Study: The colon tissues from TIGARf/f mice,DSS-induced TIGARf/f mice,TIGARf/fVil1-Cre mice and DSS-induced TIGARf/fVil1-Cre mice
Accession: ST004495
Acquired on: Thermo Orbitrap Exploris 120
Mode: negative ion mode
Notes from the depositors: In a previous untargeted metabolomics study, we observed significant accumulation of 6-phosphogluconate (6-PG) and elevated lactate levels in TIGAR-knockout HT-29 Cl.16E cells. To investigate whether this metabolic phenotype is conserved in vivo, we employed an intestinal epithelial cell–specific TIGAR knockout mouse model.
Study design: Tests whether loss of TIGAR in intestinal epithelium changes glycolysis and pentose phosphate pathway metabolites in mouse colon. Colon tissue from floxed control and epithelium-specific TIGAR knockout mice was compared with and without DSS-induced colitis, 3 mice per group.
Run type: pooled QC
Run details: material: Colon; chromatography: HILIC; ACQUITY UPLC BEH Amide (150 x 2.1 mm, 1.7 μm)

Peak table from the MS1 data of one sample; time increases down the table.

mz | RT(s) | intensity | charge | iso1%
824.0064 | 467 | 3.0e4 | - | -
584.0531 | 467 | 2.9e4 | - | -
650.5393 | 467 | 2.5e4 | - | -
838.0264 | 467 | 2.4e4 | - | -
813.9870 | 467 | 2.0e4 | - | -
907.0265 | 467 | 2.0e4 | - | -
645.0788 | 468 | 2.1e5 | 2 | 50
725.0986 | 468 | 1.6e5 | 1 | 25
987.6246 | 468 | 1.1e5 | - | -
469.1605 | 468 | 9.8e4 | 1 | 21
578.0089 | 468 | 9.7e4 | 1 | 22
595.0462 | 468 | 8.2e4 | 2 | 37
822.0526 | 468 | 8.1e4 | 1 | 27
971.1029 | 468 | 6.2e4 | 1 | 23
763.0539 | 468 | 6.1e4 | - | -
795.1385 | 468 | 5.4e4 | 1 | 36
496.0732 | 468 | 5.4e4 | - | -
408.0108 | 468 | 4.9e4 | - | -
614.0211 | 468 | 4.6e4 | - | -
706.0651 | 468 | 4.5e4 | - | -
740.0498 | 468 | 4.0e4 | - | -
1031.1482 | 468 | 3.6e4 | 1 | 49
567.1954 | 468 | 3.1e4 | - | -
698.0788 | 468 | 2.9e4 | - | -
638.0225 | 468 | 2.9e4 | - | -
1021.0743 | 468 | 2.8e4 | - | -
720.0239 | 468 | 2.7e4 | - | -
470.3233 | 468 | 2.4e4 | - | -
606.5381 | 468 | 2.3e4 | - | -
580.1645 | 468 | 2.3e4 | - | -
769.0609 | 468 | 2.3e4 | - | -
796.0756 | 468 | 2.2e4 | - | -
866.1002 | 468 | 2.1e4 | - | -
747.0787 | 468 | 2.4e5 | 1 | 25
760.0759 | 468 | 1.4e5 | 1 | 29
724.0761 | 468 | 1.1e5 | - | -
720.0601 | 468 | 1.0e5 | 1 | 29
806.0794 | 468 | 9.3e4 | 1 | 27
660.0128 | 468 | 8.8e4 | - | -
700.0566 | 468 | 7.4e4 | 1 | 24
766.0858 | 468 | 7.2e4 | 1 | 24
817.1206 | 468 | 6.2e4 | 1 | 48
826.1065 | 468 | 5.3e4 | 1 | 21
839.1018 | 468 | 4.6e4 | 1 | 39
829.0816 | 468 | 4.3e4 | 1 | 29
782.0593 | 468 | 4.3e4 | - | -
576.0312 | 468 | 4.0e4 | - | -
834.1157 | 468 | 3.8e4 | - | -
742.0122 | 468 | 3.6e4 | - | -
856.0963 | 468 | 3.5e4 | - | -
804.0389 | 468 | 3.4e4 | - | -
1009.1685 | 468 | 3.4e4 | - | -
784.0963 | 468 | 3.4e4 | - | -
924.0779 | 468 | 3.3e4 | - | -
832.0586 | 468 | 2.7e4 | - | -
802.0636 | 468 | 2.6e4 | 1 | 44
619.9950 | 468 | 2.3e4 | - | -
842.0768 | 468 | 2.3e4 | - | -
870.0714 | 468 | 2.3e4 | - | -
788.0701 | 468 | 2.2e4 | - | -
774.0912 | 468 | 2.1e4 | - | -
902.0948 | 468 | 2.1e4 | - | -
736.0352 | 468 | 2.0e4 | - | -
603.0487 | 468 | 2.0e4 | - | -
811.0162 | 468 | 2.0e4 | - | -
848.0899 | 468 | 2.0e4 | - | -
647.0103 | 469 | 4.1e4 | - | -
888.0839 | 469 | 3.2e4 | - | -
904.0569 | 469 | 2.7e4 | - | -
630.4552 | 469 | 2.4e4 | - | -
415.0619 | 470 | 4.1e4 | 1 | 15
418.0362 | 470 | 3.8e4 | - | -
410.9867 | 471 | 2.8e4 | - | -
622.0670 | 471 | 1.6e5 | 1 | 22
647.0397 | 472 | 2.1e4 | - | -
625.0563 | 472 | 6.4e4 | 1 | 13
665.0487 | 472 | 2.1e4 | - | -
745.0080 | 473 | 2.1e4 | - | -
535.0372 | 473 | 2.3e5 | 1 | 16
643.0640 | 473 | 1.1e5 | - | -
566.1571 | 473 | 9.5e4 | 1 | 18
503.1616 | 473 | 4.4e4 | - | -
557.0194 | 473 | 3.7e4 | - | -
620.1013 | 473 | 3.3e4 | - | -
659.0410 | 473 | 2.5e4 | - | -
782.0516 | 473 | 2.5e4 | 1 | 25
640.0798 | 473 | 2.4e4 | - | -
763.0179 | 474 | 3.0e4 | - | -
725.0669 | 474 | 2.6e4 | 1 | 16
569.1032 | 474 | 2.0e5 | 1 | 18
426.1613 | 474 | 5.7e4 | 1 | 15
550.0951 | 474 | 5.0e4 | 1 | 13
572.0775 | 474 | 3.4e4 | 1 | 25
591.0853 | 474 | 3.3e4 | - | -
509.0832 | 474 | 2.7e4 | - | -
556.0479 | 474 | 2.7e4 | 1 | 22
760.1057 | 474 | 2.1e4 | 1 | 33
673.0874 | 474 | 2.0e4 | - | -
635.1217 | 474 | 2.1e5 | 1 | 27
585.0676 | 474 | 2.0e5 | 1 | 19
607.0499 | 474 | 1.2e5 | 1 | 19
413.0152 | 474 | 1.2e5 | 1 | 10
733.0886 | 474 | 1.1e5 | 1 | 27
752.1318 | 474 | 7.5e4 | 1 | 26
711.1071 | 474 | 7.0e4 | 1 | 26
755.0704 | 474 | 6.7e4 | 1 | 31
629.0312 | 474 | 5.9e4 | - | -
726.9991 | 474 | 5.4e4 | 1 | 21
717.1247 | 474 | 4.7e4 | 1 | 28
705.0168 | 474 | 4.7e4 | - | -
651.0999 | 474 | 4.5e4 | 1 | 22
416.0260 | 474 | 4.2e4 | - | -
518.1015 | 474 | 3.6e4 | - | -
660.0841 | 474 | 3.4e4 | - | -
678.0949 | 474 | 3.2e4 | 1 | 25
777.0531 | 474 | 3.0e4 | 1 | 39
748.9812 | 474 | 2.9e4 | - | -
698.1174 | 474 | 2.8e4 | - | -
651.0128 | 474 | 2.7e4 | - | -
875.0204 | 474 | 2.5e4 | - | -
846.9459 | 474 | 2.3e4 | - | -
645.0047 | 474 | 2.3e4 | - | -
749.0631 | 474 | 2.2e4 | - | -
770.9627 | 474 | 2.2e4 | - | -
771.0419 | 474 | 2.2e4 | - | -
623.0234 | 474 | 2.2e4 | - | -
824.9659 | 474 | 2.1e4 | - | -
868.9297 | 474 | 2.1e4 | - | -
523.0766 | 474 | 2.0e4 | - | -
565.0916 | 475 | 1.8e5 | - | -
562.0918 | 475 | 1.3e5 | - | -
420.9954 | 475 | 1.2e5 | - | -
444.0224 | 475 | 8.9e4 | 1 | 10
456.8076 | 475 | 6.4e4 | - | -
853.0379 | 475 | 5.7e4 | 1 | 27
452.0362 | 475 | 5.5e4 | - | -
478.7895 | 475 | 4.9e4 | - | -
515.1027 | 475 | 4.8e4 | - | -
776.0646 | 475 | 4.3e4 | - | -
521.1015 | 475 | 4.1e4 | - | -
661.0903 | 475 | 4.0e4 | - | -
402.8038 | 475 | 3.9e4 | - | -
831.0550 | 475 | 3.9e4 | - | -
393.0716 | 475 | 3.6e4 | - | -
494.7639 | 475 | 3.5e4 | - | -
418.7778 | 475 | 3.5e4 | - | -
604.2043 | 475 | 2.9e4 | 2 | 59
396.7976 | 475 | 2.6e4 | - | -
798.0483 | 475 | 2.5e4 | - | -
466.0051 | 475 | 2.4e4 | - | -
500.7729 | 475 | 2.1e4 | - | -
560.7100 | 475 | 2.0e4 | - | -
407.0256 | 476 | 2.0e4 | - | -
663.0831 | 478 | 4.9e4 | 1 | 25
685.0658 | 478 | 2.9e4 | 1 | 28
410.9868 | 478 | 2.9e4 | - | -
463.0119 | 479 | 3.2e4 | 1 | 14
681.0839 | 479 | 2.1e4 | 1 | 32
537.0541 | 479 | 1.1e5 | 1 | 15
759.1151 | 479 | 8.7e4 | 1 | 32
629.1329 | 479 | 8.5e4 | 1 | 22
659.1020 | 479 | 4.8e4 | 1 | 20
663.1074 | 479 | 3.6e4 | 1 | 21
585.1052 | 479 | 3.0e4 | 1 | 28
741.1055 | 479 | 2.5e4 | 1 | 28
781.0956 | 479 | 2.4e4 | - | -
669.0326 | 480 | 2.3e5 | 1 | 22
609.0119 | 480 | 2.2e5 | 1 | 14
467.0346 | 480 | 2.1e5 | 1 | 12
691.0145 | 480 | 2.0e5 | 1 | 20
672.0070 | 480 | 1.2e5 | 1 | 17
685.0019 | 480 | 1.1e5 | 1 | 19
706.9875 | 480 | 1.1e5 | 1 | 24
773.0175 | 480 | 9.1e4 | 1 | 21
624.9859 | 480 | 8.2e4 | 1 | 21
425.1228 | 480 | 6.7e4 | 1 | 15
687.9803 | 480 | 5.5e4 | 1 | 18
549.0387 | 480 | 5.4e4 | 1 | 43
693.9891 | 480 | 5.3e4 | 1 | 14
788.9907 | 480 | 5.2e4 | 1 | 23
398.1230 | 480 | 4.9e4 | 1 | 19
644.9885 | 480 | 4.5e4 | 1 | 21
483.0087 | 480 | 4.0e4 | - | -
469.1602 | 480 | 3.9e4 | 1 | 17
767.0012 | 480 | 3.8e4 | 1 | 31
855.0212 | 480 | 3.4e4 | 1 | 26
699.0939 | 480 | 3.4e4 | 1 | 22
663.0159 | 480 | 3.3e4 | - | -
870.9942 | 480 | 3.2e4 | - | -
530.0302 | 480 | 3.2e4 | - | -
496.1600 | 480 | 3.0e4 | 1 | 26
552.0122 | 480 | 2.9e4 | - | -
666.9720 | 480 | 2.9e4 | - | -
489.0164 | 480 | 2.8e4 | - | -
762.0892 | 480 | 2.7e4 | 1 | 40
659.0499 | 480 | 2.6e4 | - | -
571.0202 | 480 | 2.5e4 | - | -
631.0423 | 480 | 2.5e4 | - | -
598.0207 | 480 | 2.5e4 | - | -
728.9671 | 480 | 2.5e4 | 1 | 52
709.9624 | 480 | 2.4e4 | - | -
791.9634 | 480 | 2.3e4 | - | -
722.9602 | 480 | 2.3e4 | - | -
775.9914 | 480 | 2.2e4 | - | -
699.0067 | 480 | 2.1e4 | - | -
610.1398 | 480 | 1.7e5 | 1 | 24
650.1014 | 480 | 6.1e4 | 1 | 21
484.1000 | 480 | 5.3e4 | 1 | 16
425.0264 | 480 | 2.4e4 | - | -
632.1225 | 480 | 2.0e4 | - | -
627.1665 | 480 | 2.0e4 | - | -
502.1106 | 481 | 8.9e4 | 1 | 14
443.0369 | 481 | 6.2e4 | - | -
535.0376 | 481 | 5.3e4 | - | -
650.1333 | 481 | 3.6e4 | - | -
455.0469 | 481 | 2.5e4 | - | -
426.0214 | 482 | 1.1e5 | - | -
678.0968 | 482 | 2.4e4 | - | -
842.0286 | 482 | 6.1e4 | 1 | 19
747.2675 | 482 | 4.5e4 | 1 | 34
858.0007 | 482 | 3.7e4 | - | -
864.0106 | 482 | 2.6e4 | - | -
798.0650 | 482 | 1.8e5 | 1 | 25
820.0470 | 482 | 1.4e5 | 1 | 22
836.0192 | 482 | 5.7e4 | 1 | 18
1031.0835 | 482 | 4.6e4 | 1 | 33
1009.1012 | 482 | 4.1e4 | - | -
538.0374 | 482 | 3.2e4 | 1 | 26
403.5550 | 482 | 2.6e4 | 2 | 30
814.0370 | 482 | 2.4e4 | 1 | 31
563.1235 | 483 | 2.0e5 | 1 | 24
590.9951 | 483 | 4.9e4 | - | -
761.0412 | 483 | 4.3e4 | - | -
777.0169 | 483 | 3.0e4 | - | -
557.0919 | 483 | 3.0e4 | - | -
411.9795 | 483 | 2.8e4 | - | -
515.1019 | 483 | 2.7e4 | - | -
709.0625 | 483 | 2.5e4 | - | -
521.1011 | 483 | 2.4e4 | - | -
518.1015 | 483 | 2.3e4 | - | -
476.0449 | 483 | 2.3e4 | - | -
587.9608 | 483 | 2.2e4 | - | -
459.0202 | 483 | 2.1e4 | - | -
1016.0393 | 483 | 2.1e4 | - | -
920.0990 | 483 | 1.9e4 | - | -
421.0637 | 483 | 2.3e5 | 1 | 10
887.0993 | 483 | 1.9e5 | 1 | 22
909.0807 | 483 | 1.9e5 | 1 | 22
443.0460 | 483 | 1.8e5 | 1 | 8
865.1180 | 483 | 1.8e5 | 1 | 21
632.0990 | 483 | 1.6e5 | 1 | 18
487.0100 | 483 | 1.6e5 | 1 | 12
698.0455 | 483 | 1.5e5 | 1 | 19
692.0371 | 483 | 1.1e5 | 1 | 16
925.0536 | 483 | 1.0e5 | 1 | 22
931.0626 | 483 | 9.0e4 | 1 | 21
453.0750 | 483 | 8.8e4 | 1 | 17
502.9837 | 483 | 8.7e4 | 1 | 10
714.0185 | 483 | 8.4e4 | 1 | 19
465.0285 | 483 | 8.4e4 | 1 | 11
903.0716 | 483 | 8.0e4 | 1 | 26
843.1391 | 483 | 7.0e4 | - | -
523.0120 | 483 | 6.7e4 | - | -
720.0275 | 483 | 6.5e4 | 1 | 17
947.0343 | 483 | 6.4e4 | 1 | 25
670.0547 | 483 | 6.3e4 | 1 | 16
735.9987 | 483 | 6.0e4 | 1 | 18
606.9689 | 483 | 5.6e4 | 1 | 20
742.0096 | 483 | 5.5e4 | 1 | 17
584.9834 | 483 | 5.2e4 | 1 | 15
969.0166 | 483 | 5.2e4 | 1 | 19
953.0439 | 483 | 5.0e4 | 1 | 25
757.9807 | 483 | 4.7e4 | 1 | 23
544.9944 | 483 | 4.2e4 | - | -
528.0238 | 483 | 3.8e4 | - | -
481.6590 | 483 | 3.7e4 | 2 | 50
480.9968 | 483 | 3.7e4 | - | -
562.0906 | 483 | 3.6e4 | 1 | 20
881.0915 | 483 | 3.4e4 | - | -
990.9978 | 483 | 3.4e4 | 1 | 24
501.0303 | 483 | 3.4e4 | - | -
783.0228 | 483 | 3.2e4 | - | -
975.0255 | 483 | 3.0e4 | - | -
687.0803 | 483 | 2.7e4 | - | -
763.9912 | 483 | 2.6e4 | - | -
622.9410 | 483 | 2.4e4 | - | -
779.9621 | 483 | 2.4e4 | - | -
454.0619 | 483 | 2.3e4 | - | -
798.9971 | 483 | 2.2e4 | - | -
994.0574 | 483 | 2.1e4 | - | -
566.9767 | 483 | 2.1e4 | - | -
751.9711 | 483 | 2.1e4 | - | -
941.0260 | 483 | 2.0e4 | - | -
588.9583 | 483 | 2.0e4 | - | -
498.0251 | 483 | 2.0e4 | - | -
591.0746 | 483 | 2.0e4 | - | -
554.0327 | 484 | 5.3e4 | - | -
508.9921 | 484 | 5.0e4 | - | -
777.1584 | 484 | 4.9e4 | 1 | 34
799.1412 | 484 | 4.9e4 | 1 | 28
524.9657 | 484 | 3.6e4 | - | -
569.0135 | 484 | 3.6e4 | - | -
1010.1748 | 484 | 2.5e4 | 1 | 39
484.0276 | 484 | 2.5e4 | - | -
600.9536 | 484 | 2.0e4 | - | -
461.0476 | 485 | 3.2e4 | - | -
571.9877 | 485 | 3.2e4 | - | -
436.9468 | 485 | 3.1e4 | - | -
550.0060 | 485 | 2.3e4 | - | -
1032.1565 | 485 | 2.1e4 | 1 | 39
442.0529 | 485 | 4.8e4 | - | -
536.0684 | 485 | 4.6e4 | - | -
460.0635 | 486 | 8.9e4 | 1 | 12
417.9980 | 486 | 7.1e4 | 1 | 11
821.1242 | 486 | 3.9e4 | 1 | 35
515.9750 | 486 | 3.5e4 | - | -
588.1052 | 486 | 1.5e5 | 1 | 24
581.0420 | 486 | 1.3e5 | 1 | 16
433.9718 | 486 | 4.6e4 | - | -
579.0738 | 486 | 3.5e4 | - | -
843.1046 | 486 | 2.8e4 | 1 | 32
420.9728 | 486 | 2.6e4 | - | -
795.0661 | 486 | 2.0e4 | - | -
518.9506 | 486 | 2.0e4 | - | -
493.9840 | 487 | 2.5e4 | - | -
584.0300 | 487 | 3.0e4 | - | -
597.9781 | 487 | 2.1e4 | - | -
602.0401 | 487 | 6.7e4 | 1 | 14
500.0014 | 487 | 4.5e4 | - | -
582.0048 | 487 | 2.1e4 | - | -
651.1166 | 488 | 3.3e4 | 1 | 26
599.0534 | 488 | 2.6e4 | 1 | 17
610.0565 | 488 | 4.5e4 | 1 | 17
610.0870 | 489 | 6.2e4 | - | -
510.0967 | 490 | 3.6e4 | 1 | 22
693.1059 | 490 | 3.5e4 | 1 | 19
397.1029 | 490 | 3.1e4 | 1 | 21
583.1994 | 491 | 3.7e4 | 2 | 53
441.0329 | 492 | 2.2e4 | 1 | 12
402.0799 | 492 | 4.9e4 | 1 | 13
674.1128 | 493 | 2.7e4 | 1 | 15
692.1233 | 494 | 5.2e4 | 1 | 16
644.1455 | 494 | 2.4e4 | 1 | 14
621.0373 | 494 | 2.1e4 | 1 | 31
746.2834 | 496 | 2.3e4 | 1 | 33
570.1859 | 502 | 3.3e4 | 2 | 53
605.1937 | 504 | 2.2e4 | 1 | 27
969.8281 | 505 | 3.4e4 | 2 | 87
650.1557 | 505 | 3.2e4 | 1 | 23
604.0703 | 505 | 1.9e5 | 1 | 19
626.0546 | 505 | 4.0e4 | 1 | 21
640.1403 | 507 | 4.3e4 | 1 | 25
408.0025 | 508 | 4.2e4 | - | -
578.1833 | 508 | 3.7e4 | 2 | 44
835.2834 | 509 | 2.1e4 | 1 | 37
490.0057 | 509 | 2.7e4 | - | -
665.2147 | 512 | 9.6e4 | 1 | 29
402.9945 | 513 | 1.1e5 | 1 | 10
610.1134 | 513 | 7.5e4 | 1 | 23
638.9644 | 513 | 4.0e4 | 1 | 18
726.9758 | 513 | 2.4e4 | 1 | 28
601.0091 | 513 | 1.6e5 | 1 | 16
622.9911 | 513 | 1.0e5 | 1 | 18
644.9725 | 513 | 3.3e4 | 1 | 20
616.9825 | 513 | 2.7e4 | 1 | 18
742.9495 | 513 | 2.1e4 | - | -
578.1832 | 514 | 3.4e4 | 2 | 48
639.1396 | 518 | 7.7e4 | 1 | 30
576.0271 | 518 | 4.5e4 | 1 | 15
683.1023 | 518 | 2.2e4 | 1 | 29
594.0380 | 519 | 6.4e4 | 1 | 25
665.2146 | 519 | 2.5e4 | 1 | 31
661.1221 | 519 | 2.4e4 | 1 | 17
674.1532 | 519 | 8.6e4 | 1 | 29
696.1355 | 519 | 3.7e4 | 1 | 29
595.0216 | 520 | 2.2e4 | 1 | 16
526.0448 | 520 | 2.0e4 | 1 | 15
428.0687 | 520 | 2.0e4 | - | -
604.1019 | 521 | 2.8e4 | - | -
592.0743 | 522 | 2.7e4 | - | -
510.0710 | 523 | 3.3e4 | - | -
582.1177 | 527 | 1.5e5 | 1 | 26
882.1398 | 527 | 4.6e4 | 1 | 33
496.1597 | 527 | 4.1e4 | 1 | 22
964.1411 | 527 | 2.7e4 | 1 | 37
972.6771 | 527 | 2.6e4 | - | -
856.0633 | 527 | 2.5e4 | - | -
812.0985 | 527 | 2.5e4 | - | -
705.0187 | 527 | 2.3e4 | 1 | 53
767.0830 | 527 | 2.3e4 | - | -
901.1691 | 527 | 2.2e4 | - | -
816.1919 | 528 | 2.4e5 | 1 | 29
693.0643 | 528 | 2.3e5 | 1 | 24
838.1732 | 528 | 1.8e5 | 1 | 31
775.0663 | 528 | 1.4e5 | 1 | 25
689.0457 | 528 | 1.4e5 | 1 | 33
753.0807 | 528 | 1.1e5 | 1 | 29
860.1553 | 528 | 1.0e5 | 1 | 32
398.1228 | 528 | 7.0e4 | 1 | 17
854.1455 | 528 | 6.3e4 | 1 | 38
